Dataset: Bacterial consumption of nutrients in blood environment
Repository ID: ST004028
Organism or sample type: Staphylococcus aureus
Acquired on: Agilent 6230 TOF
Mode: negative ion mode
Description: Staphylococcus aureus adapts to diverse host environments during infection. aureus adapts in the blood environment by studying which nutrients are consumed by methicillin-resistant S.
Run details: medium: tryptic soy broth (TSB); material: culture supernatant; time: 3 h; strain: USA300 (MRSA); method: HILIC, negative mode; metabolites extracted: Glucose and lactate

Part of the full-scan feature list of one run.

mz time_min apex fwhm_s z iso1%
617.002 3.70 1.0e4 13 - -
717.325 3.70 9.1e3 27 - -
615.255 3.70 8.9e3 31 - -
537.264 3.70 8.8e3 14 - -
589.223 3.70 8.1e3 43 - -
416.143 3.70 8.1e3 10 - -
923.325 3.70 7.9e3 11 - -
985.323 3.70 7.7e3 11 - -
565.030 3.70 7.4e3 14 - -
557.001 3.70 7.1e3 10 - -
504.181 3.70 6.0e3 13 - -
314.102 3.71 1.1e4 12 - -
355.132 3.71 9.0e3 10 - -
457.174 3.71 6.8e3 5 - -
823.553 3.73 3.4e4 12 1 53
406.184 3.73 2.8e4 10 - -
406.115 3.73 1.8e4 17 - -
603.241 3.73 1.3e4 14 - -
220.071 3.73 9.4e3 20 - -
705.293 3.73 7.0e3 9 - -
261.054 3.75 5.5e4 16 1 17
442.163 3.75 2.4e4 10 - -
815.342 3.75 1.2e4 21 1 54
290.081 3.75 1.2e4 8 - -
312.189 3.75 1.1e4 25 - -
713.369 3.75 1.1e4 16 - -
450.212 3.75 1.1e4 9 - -
458.168 3.75 8.6e3 14 - -
436.131 3.75 7.2e3 6 - -
434.151 3.75 6.8e3 14 - -
309.091 3.76 3.2e4 10 - -
401.153 3.76 1.7e4 16 - -
153.867 3.76 8.5e3 22 - -
443.172 3.76 7.6e3 11 - -
787.388 3.76 7.2e3 9 - -
328.216 3.76 6.7e3 6 - -
399.155 3.78 3.4e4 11 - -
226.038 3.78 1.7e4 13 - -
363.173 3.78 1.7e4 8 - -
351.087 3.78 1.4e4 14 - -
253.098 3.78 8.8e3 5 - -
403.145 3.78 7.0e3 11 - -
599.250 3.78 6.7e3 18 - -
216.927 3.78 6.6e3 13 - -
348.168 3.80 5.3e4 22 - -
342.165 3.80 3.9e4 20 - -
621.230 3.80 3.9e4 23 1 36
612.263 3.80 3.8e4 25 1 40
89.024 3.80 3.8e4 125 - -
415.215 3.80 3.0e4 18 - -
365.199 3.80 2.6e4 9 - -
155.011 3.80 1.8e4 66 - -
311.080 3.80 1.7e4 10 - -
154.927 3.80 1.5e4 33 - -
470.194 3.80 1.5e4 37 - -
308.098 3.80 1.2e4 22 - -
701.168 3.80 1.2e4 20 - -
451.209 3.80 1.1e4 13 - -
368.151 3.80 9.4e3 4 - -
275.075 3.80 8.6e3 6 - -
359.090 3.80 7.2e3 11 - -
321.097 3.80 7.2e3 14 - -
584.225 3.80 7.1e3 14 - -
533.216 3.81 1.8e4 19 - -
374.182 3.81 1.3e4 10 - -
337.147 3.81 1.1e4 7 - -
335.079 3.81 9.7e3 17 - -
271.123 3.81 9.3e3 11 - -
626.267 3.81 6.1e3 11 - -
581.210 3.83 3.8e4 21 - -
643.212 3.83 2.3e4 21 - -
421.132 3.83 1.4e4 12 - -
369.130 3.83 1.4e4 9 - -
652.296 3.83 1.3e4 21 - -
371.147 3.83 9.1e3 11 - -
763.170 3.83 8.9e3 18 - -
639.171 3.83 8.8e3 18 - -
235.039 3.83 8.5e3 28 - -
473.242 3.83 8.2e3 16 - -
138.890 3.83 7.8e3 32 - -
759.127 3.83 6.3e3 13 - -
517.215 3.83 6.2e3 7 - -
641.166 3.83 6.1e3 13 - -
225.009 3.85 4.8e4 15 - -
325.116 3.85 2.4e4 28 - -
424.181 3.85 2.2e4 28 - -
817.444 3.85 2.2e4 16 1 51
189.033 3.85 2.1e4 15 - -
723.365 3.85 1.6e4 22 - -
273.130 3.85 1.2e4 9 - -
327.122 3.85 1.2e4 13 - -
331.148 3.85 1.1e4 11 - -
559.292 3.85 1.1e4 11 - -
375.188 3.85 1.1e4 28 - -
303.151 3.85 9.6e3 9 - -
477.238 3.85 9.4e3 7 - -
182.031 3.85 8.9e3 29 - -
535.221 3.85 8.4e3 13 - -
411.111 3.85 8.0e3 21 - -
779.326 3.85 7.0e3 11 - -
609.273 3.85 6.2e3 16 - -
383.151 3.86 1.1e4 18 - -
432.176 3.86 9.8e3 26 - -
154.971 3.86 9.0e3 82 - -
104.953 3.86 7.4e3 36 - -
591.244 3.88 1.7e4 26 - -
508.236 3.88 9.4e3 22 - -
361.145 3.88 8.6e3 13 - -
252.033 3.88 8.6e3 12 - -
649.207 3.88 7.2e3 15 - -
644.216 3.88 6.9e3 11 - -
779.332 3.88 6.8e3 15 - -
1037.987 3.88 6.6e3 10 - -
484.206 3.88 6.2e3 9 - -
334.153 3.90 2.3e4 36 - -
583.211 3.90 1.9e4 23 - -
269.038 3.90 1.6e4 10 - -
140.985 3.90 1.6e4 74 - -
332.062 3.90 1.5e4 11 - -
298.080 3.90 1.4e4 8 - -
239.059 3.90 1.1e4 9 - -
562.280 3.90 1.0e4 18 - -
521.218 3.90 1.0e4 13 1 45
454.187 3.90 1.0e4 15 - -
310.103 3.90 9.8e3 8 - -
303.028 3.90 8.0e3 8 - -
472.217 3.90 7.5e3 12 - -
323.114 3.90 7.4e3 14 - -
635.312 3.90 6.4e3 6 - -
434.168 3.90 6.2e3 5 - -
124.995 3.90 6.2e3 31 - -
514.242 3.90 6.1e3 9 - -
821.125 3.90 6.1e3 10 - -
419.124 3.91 2.1e4 9 - -
464.158 3.91 1.8e4 17 - -
419.198 3.91 1.5e4 18 - -
582.216 3.91 1.2e4 17 - -
357.112 3.91 1.2e4 12 - -
230.009 3.91 8.2e3 14 - -
659.228 3.91 7.8e3 18 - -
403.154 3.91 7.8e3 6 - -
466.162 3.91 7.7e3 18 - -
314.205 3.91 7.6e3 12 - -
443.205 3.91 7.6e3 7 - -
486.212 3.91 7.3e3 8 - -
626.277 3.91 6.5e3 19 - -
119.035 3.93 4.1e4 81 - -
417.113 3.93 3.1e4 11 - -
507.241 3.93 2.5e4 41 - -
423.181 3.93 1.0e4 26 - -
562.291 3.93 9.2e3 17 - -
456.241 3.93 7.3e3 12 - -
498.314 3.93 7.1e3 13 - -
626.546 3.93 6.1e3 18 - -
420.130 3.95 2.6e4 28 - -
598.515 3.95 1.4e4 50 - -
301.127 3.95 1.2e4 7 - -
457.234 3.95 1.1e4 9 - -
275.089 3.95 8.2e3 6 - -
534.265 3.95 7.5e3 11 - -
592.262 3.95 7.3e3 20 - -
574.497 3.95 7.1e3 36 - -
482.157 3.96 2.5e4 33 - -
497.297 3.96 1.5e4 67 - -
164.956 3.96 1.0e4 41 - -
711.251 3.96 6.6e3 23 - -
422.130 3.98 1.3e4 20 - -
451.135 3.98 8.5e3 6 - -
157.009 3.98 6.9e3 38 - -
502.234 3.98 6.9e3 9 - -
353.142 4.00 2.8e4 12 - -
458.184 4.00 1.1e4 7 - -
483.195 4.00 7.9e3 14 - -
439.265 4.00 7.6e3 8 - -
542.278 4.00 6.2e3 16 - -
522.317 4.00 6.1e3 28 - -
387.128 4.01 4.2e4 13 - -
495.299 4.01 2.9e4 67 - -
307.104 4.01 1.8e4 12 - -
420.194 4.01 1.3e4 38 - -
485.238 4.01 1.3e4 9 - -
513.243 4.01 1.3e4 11 - -
449.136 4.01 1.1e4 6 - -
487.212 4.01 1.1e4 24 - -
587.267 4.01 1.0e4 18 - -
316.113 4.01 9.5e3 7 - -
375.105 4.01 8.2e3 15 - -
548.286 4.01 6.9e3 15 - -
349.161 4.03 4.9e4 13 - -
386.148 4.03 2.4e4 43 - -
407.167 4.03 1.4e4 15 - -
403.167 4.03 1.1e4 8 - -
452.143 4.03 9.9e3 10 - -
724.374 4.03 8.1e3 24 - -
192.939 4.03 6.6e3 10 - -
456.183 4.05 1.7e4 5 - -
536.263 4.05 7.8e3 11 - -
332.124 4.05 6.4e3 7 - -
499.185 4.06 3.7e4 8 1 29
309.111 4.06 1.9e4 11 - -
